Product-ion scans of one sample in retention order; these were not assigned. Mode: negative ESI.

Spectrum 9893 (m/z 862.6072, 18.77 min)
213.0133 53
219.0828 100
335.3013 29
435.0232 39
575.9022 30

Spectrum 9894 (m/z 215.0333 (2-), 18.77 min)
122.8933 5
125.8724 100
126.8804 7
157.8626 27
166.9921 5
170.8702 5
182.8591 15
186.8972 4
194.9869 8
219.0870 7

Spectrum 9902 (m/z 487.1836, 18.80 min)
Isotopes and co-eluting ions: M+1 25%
73.0397 68
85.0398 8
145.9174 6
156.8905 7
178.0925 6
219.0965 28
259.1065 100
396.1948 6
405.2705 7
487.1828 62

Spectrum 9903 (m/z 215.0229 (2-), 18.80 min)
122.8933 4
125.8724 100
126.8802 7
153.1276 3
157.8626 28
159.0418 5
166.9922 4
182.8591 19
194.9866 8
219.0718 7

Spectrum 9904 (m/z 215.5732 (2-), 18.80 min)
61.9873 2
122.8936 2
125.8724 100
126.8804 8
157.8626 27
166.9921 1
170.8700 4
182.8600 5
194.9877 2
219.0771 3

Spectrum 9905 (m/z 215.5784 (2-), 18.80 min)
60.7822 2
61.9873 2
122.8933 3
125.8724 100
126.8802 9
153.1277 2
157.8625 26
170.8702 4
182.8610 4
194.9876 3

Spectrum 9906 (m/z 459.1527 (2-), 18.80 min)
54.5024 4
60.7810 8
65.2060 3
69.0875 4
107.1387 3
169.4539 3
195.8000 4
215.7421 36
245.0908 100
459.1528 30

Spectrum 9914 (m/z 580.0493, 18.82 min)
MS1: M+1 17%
60.9410 1
60.9440 1
126.0013 1
290.3154 1
367.0356 8
471.0292 1
491.0454 1
559.0351 2
560.0449 2
580.0501 100

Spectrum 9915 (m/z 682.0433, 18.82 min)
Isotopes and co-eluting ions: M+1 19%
143.0104 19
213.0143 42
219.0837 13
229.0097 5
239.0108 5
403.0369 5
453.0335 100
584.3132 4
650.0499 11
682.0434 52

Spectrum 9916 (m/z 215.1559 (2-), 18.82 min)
78.9181 2
122.8935 3
125.8724 100
126.8805 7
157.8625 30
166.9919 3
170.8707 4
182.8594 10
194.9886 4
219.0872 3

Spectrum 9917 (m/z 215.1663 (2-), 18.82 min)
122.8934 4
125.8724 100
126.8802 9
157.8625 28
159.0416 2
166.9923 3
170.8704 5
182.8591 10
194.9879 6
218.9884 5

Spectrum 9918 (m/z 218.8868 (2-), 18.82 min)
61.9873 43
129.8666 49
158.8928 44
160.8417 51
172.8832 33
174.9892 100
178.9921 36
198.9820 42
201.8348 63
202.8864 34

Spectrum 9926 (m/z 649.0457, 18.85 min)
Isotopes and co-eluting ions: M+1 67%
51.9626 1
213.0138 3
219.0990 5
327.0068 1
347.0141 3
435.0234 19
560.2035 1
580.0511 2
629.0392 3
649.0461 100

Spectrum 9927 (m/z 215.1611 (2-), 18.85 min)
78.9178 2
122.8934 4
125.8725 100
126.8803 7
157.8626 28
166.9918 4
170.8700 3
182.8595 11
194.9867 5
217.5921 5

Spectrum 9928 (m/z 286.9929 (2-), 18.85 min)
60.5779 3
177.3838 3
196.4172 3
219.4389 12
226.9921 5
236.9948 5
246.9990 5
266.9849 15
286.9926 100
305.0052 4

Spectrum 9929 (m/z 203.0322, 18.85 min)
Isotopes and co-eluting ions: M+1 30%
99.9249 2
123.8774 5
143.8642 2
159.0422 100
160.0457 3
160.8920 7
161.0127 3
161.8934 2
182.9872 2
203.0323 33

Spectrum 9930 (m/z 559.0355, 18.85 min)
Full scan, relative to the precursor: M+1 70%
199.8286 1
205.8514 2
215.2303 22
271.8929 1
301.7056 3
323.1676 2
358.1334 2
471.0259 2
559.0358 100

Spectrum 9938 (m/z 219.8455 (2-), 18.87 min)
129.8666 2
159.8944 1
160.8414 2
161.8562 1
184.8759 1
201.8344 1
201.8812 1
202.8868 2
219.8454 100

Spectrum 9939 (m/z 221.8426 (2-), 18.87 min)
161.8934 1
162.8386 3
176.8364 1
184.8759 1
186.8731 1
202.8871 1
203.8317 2
204.8840 1
219.8455 1
221.8425 100

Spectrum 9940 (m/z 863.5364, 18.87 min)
213.0127 38
218.0929 48
218.1181 100
435.0234 39

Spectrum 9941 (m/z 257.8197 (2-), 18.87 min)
201.8349 1
203.8314 2
215.9200 5
219.8455 46
221.8425 100
257.8189 2

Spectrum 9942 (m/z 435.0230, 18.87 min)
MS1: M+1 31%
215.8997 1
215.9251 4
307.0005 1
327.0064 3
347.0116 2
374.9980 1
395.0091 1
415.0166 2
435.0232 100

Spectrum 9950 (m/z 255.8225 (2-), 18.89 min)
201.8349 1
217.8496 2
219.8455 100
255.8228 2

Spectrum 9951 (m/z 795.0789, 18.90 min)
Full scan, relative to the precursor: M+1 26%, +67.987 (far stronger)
60.9422 72
69.0955 25
116.9021 23
131.8569 22
321.3477 23
646.8696 26
702.8630 46
741.8885 31
795.0743 100

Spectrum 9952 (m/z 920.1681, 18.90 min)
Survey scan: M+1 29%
204.8939 21
219.0114 100
247.9596 23
899.8094 28
914.7014 25
920.1567 45

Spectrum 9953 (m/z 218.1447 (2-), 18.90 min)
60.9426 2
61.9872 3
127.8695 100
128.8782 8
159.8595 29
172.8668 3
172.8829 2
174.9895 5
181.8973 7
198.9819 2

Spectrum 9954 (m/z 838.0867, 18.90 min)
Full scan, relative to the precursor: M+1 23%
60.9371 59
75.8800 35
533.6752 38
701.4871 63
838.0746 100

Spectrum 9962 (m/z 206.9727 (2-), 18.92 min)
118.9922 52
125.8726 19
127.8695 31
159.8595 8
162.8384 13
162.9824 100
163.8466 12
174.8603 9
206.9719 27
215.9564 7

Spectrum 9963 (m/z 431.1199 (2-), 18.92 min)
60.9412 8
173.0583 43
199.0375 70
215.9429 33
215.9759 13
231.0754 100
301.6505 10
390.9940 11
411.0056 18
431.1223 20

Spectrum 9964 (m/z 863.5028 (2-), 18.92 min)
60.5916 56
63.0840 29
116.2774 30
118.6064 26
157.2250 28
213.0163 63
218.9839 100
219.0094 65
246.8297 26
435.0246 51

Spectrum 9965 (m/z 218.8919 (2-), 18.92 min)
127.8693 31
129.8664 45
160.8416 40
170.9866 23
174.9896 100
175.0373 28
184.8756 23
198.9815 39
198.9997 23
201.8348 61

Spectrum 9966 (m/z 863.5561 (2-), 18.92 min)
193.0076 10
213.0143 100
214.0175 7
347.0111 15
367.0180 20
387.0239 12
435.0226 36
580.0526 8
650.0527 7
682.0415 7

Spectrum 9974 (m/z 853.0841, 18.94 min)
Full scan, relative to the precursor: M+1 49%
60.9403 22
60.9433 16
138.0393 13
213.0145 24
300.3521 11
369.0180 14
682.7369 13
689.7839 11
702.1788 18
853.0880 100

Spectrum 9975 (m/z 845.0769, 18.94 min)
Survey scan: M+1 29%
60.9448 61
60.9482 94
168.0109 42
277.1903 39
378.2110 39
564.4736 44
626.7307 39
709.1038 61
709.2498 80
845.0737 100

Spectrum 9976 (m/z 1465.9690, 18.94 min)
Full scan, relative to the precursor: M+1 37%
103.1964 13
129.6031 16
217.0027 100
259.7507 14
449.7140 17

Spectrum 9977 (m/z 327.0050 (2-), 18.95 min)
60.7634 2
60.9417 5
97.1839 2
156.7890 2
186.3880 2
207.4551 2
278.1370 2
286.9926 10
307.0006 22
327.0053 100

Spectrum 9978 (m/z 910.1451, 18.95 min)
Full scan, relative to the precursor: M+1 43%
137.8235 34
142.1317 34
150.1935 48
285.9121 40
301.7084 100
548.5610 43
697.1194 39
702.7597 60

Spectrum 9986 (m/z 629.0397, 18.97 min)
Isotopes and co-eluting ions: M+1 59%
60.9430 3
125.1060 1
230.2381 1
298.7632 2
332.6663 1
464.5611 1
475.1548 1
609.0303 2
629.0396 100

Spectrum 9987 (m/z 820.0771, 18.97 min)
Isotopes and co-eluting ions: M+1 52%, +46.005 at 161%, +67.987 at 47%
110.9468 11
125.8495 12
219.1038 39
301.7003 14
392.0379 13
820.0773 100

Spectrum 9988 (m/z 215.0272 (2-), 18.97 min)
122.8937 6
125.8724 100
126.8803 8
157.8626 31
159.0425 4
166.9926 4
170.8705 3
182.8595 14
194.9881 8
219.0976 6

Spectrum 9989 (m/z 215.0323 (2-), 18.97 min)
78.9177 3
80.9158 3
122.8936 4
125.8724 100
126.8803 9
157.8626 28
166.9928 4
170.8709 4
182.8592 12
194.9874 7

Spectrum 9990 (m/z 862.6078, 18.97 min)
60.9391 80
155.9057 47
189.0760 46
213.0154 97
541.4658 48
701.7101 100

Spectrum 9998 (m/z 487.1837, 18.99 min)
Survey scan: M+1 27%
60.9473 9
60.9502 7
69.9374 6
73.0397 78
76.8832 6
173.0572 8
259.1067 100
279.2906 6
430.8556 6
487.1827 60

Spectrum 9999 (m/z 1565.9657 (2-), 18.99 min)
123.0562 26
134.0319 32
201.6185 30
219.0659 53
219.0918 100
274.4950 28
510.6646 32

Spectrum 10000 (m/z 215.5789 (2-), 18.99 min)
61.9870 2
122.8933 3
125.8724 100
126.8804 7
157.8625 30
166.9924 2
170.8704 5
182.8603 3
194.9868 2
219.0742 2

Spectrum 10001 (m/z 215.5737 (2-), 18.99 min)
60.9421 1
61.9874 1
122.8931 2
125.8724 100
126.8803 7
157.8625 28
170.8709 5
182.8584 3
194.9874 3
219.0838 1

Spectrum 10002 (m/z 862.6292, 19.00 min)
60.9376 84
144.9157 43
148.1474 43
213.0138 53
295.9077 48
701.9740 100

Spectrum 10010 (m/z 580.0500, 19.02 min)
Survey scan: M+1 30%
60.9415 2
91.0464 1
204.7558 1
286.2247 1
367.0352 9
419.9645 1
491.0433 1
559.0393 2
560.0458 2
580.0502 100

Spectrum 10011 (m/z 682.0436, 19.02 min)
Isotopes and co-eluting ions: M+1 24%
92.9949 6
143.0109 21
213.0145 40
218.9798 10
219.0058 9
229.0079 8
301.7010 5
453.0335 100
650.0518 12
682.0425 55

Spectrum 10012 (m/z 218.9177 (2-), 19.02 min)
61.9873 30
129.8668 60
160.8413 53
161.8567 24
172.8827 24
174.9893 70
198.9818 31
201.8348 63
201.8793 24
215.7611 100

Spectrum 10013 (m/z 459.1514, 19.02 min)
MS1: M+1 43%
173.0549 3
245.0908 100
459.1515 30

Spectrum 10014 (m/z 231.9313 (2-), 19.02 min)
99.9248 86
100.9327 32
115.9199 52
116.9281 36
127.8695 100
143.9516 41
175.9415 95
181.8973 60
186.9340 39
187.9419 52

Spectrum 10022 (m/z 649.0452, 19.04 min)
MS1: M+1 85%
213.0158 2
219.0842 2
219.1102 1
347.0144 1
367.0176 2
387.0240 2
435.0225 13
580.0529 2
629.0372 4
649.0463 100

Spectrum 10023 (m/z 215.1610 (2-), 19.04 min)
122.8936 4
125.8724 100
126.8804 7
153.1281 2
157.8625 25
159.0429 2
170.8711 4
182.8593 10
194.9881 4
217.5930 5

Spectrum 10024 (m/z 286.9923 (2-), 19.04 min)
59.0239 4
60.6515 3
60.6545 6
216.9888 3
217.3428 6
217.3695 12
220.9853 3
236.9954 6
266.9849 14
286.9929 100

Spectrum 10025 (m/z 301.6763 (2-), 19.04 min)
60.6575 34
217.2631 36
217.2889 78
221.8429 42
223.8402 19
262.8832 21
263.8897 100
265.8873 63
265.9311 17
279.4784 18

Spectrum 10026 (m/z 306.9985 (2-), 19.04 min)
60.6562 4
108.2340 2
161.8423 3
201.5359 2
214.9269 5
217.2755 14
266.9874 7
286.9930 23
301.6591 2
306.9992 100

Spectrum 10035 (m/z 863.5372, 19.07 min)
169.8692 19
213.0142 37
215.9124 89
215.9389 100
307.8601 22
333.9948 17
432.1595 18
523.7986 19
684.6448 19
698.9435 18

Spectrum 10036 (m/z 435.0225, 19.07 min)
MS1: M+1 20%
152.9957 1
174.9562 1
218.1000 2
307.0017 1
327.0070 3
347.0118 3
367.0163 1
395.0092 1
415.0166 2
435.0231 100

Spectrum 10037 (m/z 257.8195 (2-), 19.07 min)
203.8322 1
218.9887 2
219.8454 45
221.8424 100
257.8196 3

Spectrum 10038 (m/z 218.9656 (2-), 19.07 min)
61.9872 57
127.8692 43
129.8669 85
160.8421 84
170.9860 41
174.9903 98
175.0370 38
198.9817 68
201.8349 100
202.8867 44

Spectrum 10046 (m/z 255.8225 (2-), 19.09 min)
217.8495 2
219.8454 100
255.8239 2

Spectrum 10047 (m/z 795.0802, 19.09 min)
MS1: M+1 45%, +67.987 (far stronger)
60.9423 79
91.9695 32
199.7649 28
213.0153 54
244.9753 31
257.0082 36
272.9593 31
551.4218 29
702.5180 39
795.0771 100

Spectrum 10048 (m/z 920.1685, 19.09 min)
100.1204 74
266.8275 74
702.1829 100
705.9772 69

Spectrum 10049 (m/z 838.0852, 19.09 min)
98.9428 25
219.0151 100
594.7989 27
838.0866 47

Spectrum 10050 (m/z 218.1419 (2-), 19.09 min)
125.8722 2
127.8695 100
128.8779 9
158.8924 2
159.8595 30
170.9871 2
172.8670 3
174.9892 4
181.8977 7
198.9815 2

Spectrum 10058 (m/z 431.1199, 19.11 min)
57.0083 7
173.0581 42
199.0375 68
218.9863 21
231.0112 6
231.0748 100
390.9965 7
411.0053 21
420.0342 6
431.1223 15

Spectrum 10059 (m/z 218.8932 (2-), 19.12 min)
61.9873 43
127.8693 41
128.8696 25
129.8663 51
160.8415 44
172.8826 30
174.9893 100
198.9818 43
201.8348 70
201.8787 28

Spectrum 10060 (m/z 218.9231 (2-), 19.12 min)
61.9872 52
128.8700 35
129.8666 89
160.8415 81
174.9895 100
184.8761 34
198.9817 42
198.9995 38
201.8345 98
202.8870 42

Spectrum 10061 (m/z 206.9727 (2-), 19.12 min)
75.0023 6
118.9922 52
125.8725 19
127.8695 35
159.8596 10
162.8384 14
162.9824 100
163.8464 15
206.9718 26
215.2237 5

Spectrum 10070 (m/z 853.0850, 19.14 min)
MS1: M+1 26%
60.9398 20
60.9429 16
132.8590 10
213.0149 18
513.3639 11
702.3666 22
730.8716 10
853.0903 100

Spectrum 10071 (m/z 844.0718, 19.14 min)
87.9617 22
216.9917 57
217.0176 100
230.8598 21
265.3239 23
621.2611 22
789.7923 22

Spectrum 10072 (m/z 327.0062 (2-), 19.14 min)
60.5909 3
74.7234 2
82.5905 2
166.8886 2
201.9861 2
218.9875 7
286.9919 9
301.6616 2
307.0001 27
327.0053 100

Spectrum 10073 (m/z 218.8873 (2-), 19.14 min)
61.9873 51
128.8699 33
129.8665 60
160.8415 30
174.9894 100
175.0372 33
198.9812 44
198.9995 37
201.8351 74
201.8788 38

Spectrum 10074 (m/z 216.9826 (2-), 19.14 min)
61.9873 10
125.8725 9
126.8727 7
127.8695 100
128.8773 6
140.8994 7
145.0262 13
159.8597 26
172.9925 26
219.0362 8

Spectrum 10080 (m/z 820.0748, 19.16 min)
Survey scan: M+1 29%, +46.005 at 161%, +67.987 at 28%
57.9608 5
60.9435 14
60.9465 6
194.1175 6
215.0342 100
221.0782 6
246.2932 6
271.3112 7
820.0728 36

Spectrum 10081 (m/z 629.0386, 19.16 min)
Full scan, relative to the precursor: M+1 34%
51.9481 1
60.9493 5
150.1644 1
198.9372 2
424.8040 1
481.0077 2
609.0248 3
629.0392 100

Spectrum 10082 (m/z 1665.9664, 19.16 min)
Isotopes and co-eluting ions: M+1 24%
158.5108 20
216.3875 77
216.4145 100
520.2726 21
738.0835 24
767.1091 22

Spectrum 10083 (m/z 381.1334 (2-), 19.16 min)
60.5802 7
61.7136 4
154.0529 10
208.0748 12
219.3482 9
240.0666 8
340.9857 10
360.9983 4
365.1654 3
381.1340 100

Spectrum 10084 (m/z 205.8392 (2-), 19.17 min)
118.9919 2
123.8772 2
125.8724 100
157.8625 26
160.8416 29
161.8495 27
162.9823 4
205.8406 3
219.3471 2
223.8391 1

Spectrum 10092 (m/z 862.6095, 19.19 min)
213.0151 100
452.0446 50
832.6451 49

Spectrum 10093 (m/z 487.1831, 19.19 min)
60.9393 12
60.9424 6
73.0398 75
85.0397 9
128.8607 6
173.0578 13
230.0606 5
259.1069 100
301.7031 16
487.1841 60

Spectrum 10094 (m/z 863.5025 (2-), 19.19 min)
60.9451 54
60.9483 76
107.9847 31
112.3134 31
116.6678 34
155.0688 33
160.4548 36
213.0144 72
710.2733 100
710.4023 69

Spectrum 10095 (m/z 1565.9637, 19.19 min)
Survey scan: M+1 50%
173.4379 22
219.2961 100
250.0456 29
528.6149 25
1273.5177 25

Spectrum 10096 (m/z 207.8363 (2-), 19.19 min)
125.8724 52
127.8695 100
157.8626 11
159.8595 28
162.8385 42
162.9825 3
163.8464 37
163.9862 5
207.8385 5
219.2797 3

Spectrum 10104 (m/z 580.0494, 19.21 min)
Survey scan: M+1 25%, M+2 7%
60.9418 1
367.0359 7
491.0505 1
540.0400 1
559.0331 2
560.0479 2
580.0500 100

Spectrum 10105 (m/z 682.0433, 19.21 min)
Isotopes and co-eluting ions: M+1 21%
143.0108 19
213.0148 31
219.0805 11
219.1068 8
229.0114 6
239.0110 5
452.9664 7
453.0337 100
650.0540 12
682.0435 48

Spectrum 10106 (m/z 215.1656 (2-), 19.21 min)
60.7814 2
122.8932 4
125.8724 100
126.8804 8
157.8626 30
166.9915 2
170.8700 4
182.8595 8
186.8969 2
194.9870 5

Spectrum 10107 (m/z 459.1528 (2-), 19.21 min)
60.5858 4
101.3408 4
101.3907 3
115.3703 3
152.3309 3
219.0940 16
245.0911 100
338.9872 3
449.5078 4
459.1527 24

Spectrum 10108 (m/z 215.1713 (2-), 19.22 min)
122.8939 3
125.8724 100
126.8803 7
157.8626 27
166.9923 3
170.8707 5
182.8590 7
186.8973 2
194.9879 5
219.0883 3

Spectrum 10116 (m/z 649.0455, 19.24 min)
213.0151 3
219.0847 3
219.1096 2
347.0114 2
367.0193 1
387.0262 2
435.0239 20
481.0094 1
629.0412 5
649.0464 100

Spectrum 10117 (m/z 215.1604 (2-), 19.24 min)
78.9179 2
122.8933 3
125.8725 100
126.8807 6
157.8625 28
166.9922 4
170.8701 4
182.8600 12
194.9879 7
219.0770 3

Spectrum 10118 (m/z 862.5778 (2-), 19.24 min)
60.9265 16
88.9879 7
115.5968 6
122.5303 6
137.3489 6
213.0147 12
215.0816 100
241.8002 7
301.7038 15
680.7902 6

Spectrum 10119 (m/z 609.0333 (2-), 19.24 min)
51.7787 4
60.6887 7
64.1195 3
64.6226 4
135.2165 4
216.7481 8
216.7733 26
609.0337 100

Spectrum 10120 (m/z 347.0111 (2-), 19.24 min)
60.6844 3
60.6881 5
189.1033 3
216.7540 22
222.0649 3
286.9935 4
307.0029 13
327.0066 28
347.0121 100
355.1348 3

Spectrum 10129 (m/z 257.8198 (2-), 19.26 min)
203.8322 2
218.0780 1
219.8455 48
221.8425 100
257.8192 3

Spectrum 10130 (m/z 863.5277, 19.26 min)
70.0447 11
98.0861 11
213.0144 24
215.9245 100
230.9028 13
441.3487 11

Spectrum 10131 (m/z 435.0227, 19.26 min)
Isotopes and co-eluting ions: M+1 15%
109.9915 1
174.9552 1
218.0700 3
327.0049 2
347.0115 3
374.9853 1
376.4487 1
395.0019 1
415.0157 2
435.0232 100

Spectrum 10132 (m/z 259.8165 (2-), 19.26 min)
59.0238 1
203.8319 1
211.3338 1
217.8506 2
218.0464 3
218.0723 3
221.8424 100
223.8394 60
250.8056 1
259.8162 3

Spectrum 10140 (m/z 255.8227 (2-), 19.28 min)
201.8349 1
217.8500 2
219.8455 100
255.8224 2

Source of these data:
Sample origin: Danio rerio
Instrument: Thermo Q Exactive HF-X Orbitrap
Preparation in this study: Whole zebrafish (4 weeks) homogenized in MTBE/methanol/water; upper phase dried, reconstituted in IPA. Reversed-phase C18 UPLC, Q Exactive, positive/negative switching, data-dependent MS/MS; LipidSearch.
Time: 4 weeks
Genotype: wild type
Material: muscle
Method: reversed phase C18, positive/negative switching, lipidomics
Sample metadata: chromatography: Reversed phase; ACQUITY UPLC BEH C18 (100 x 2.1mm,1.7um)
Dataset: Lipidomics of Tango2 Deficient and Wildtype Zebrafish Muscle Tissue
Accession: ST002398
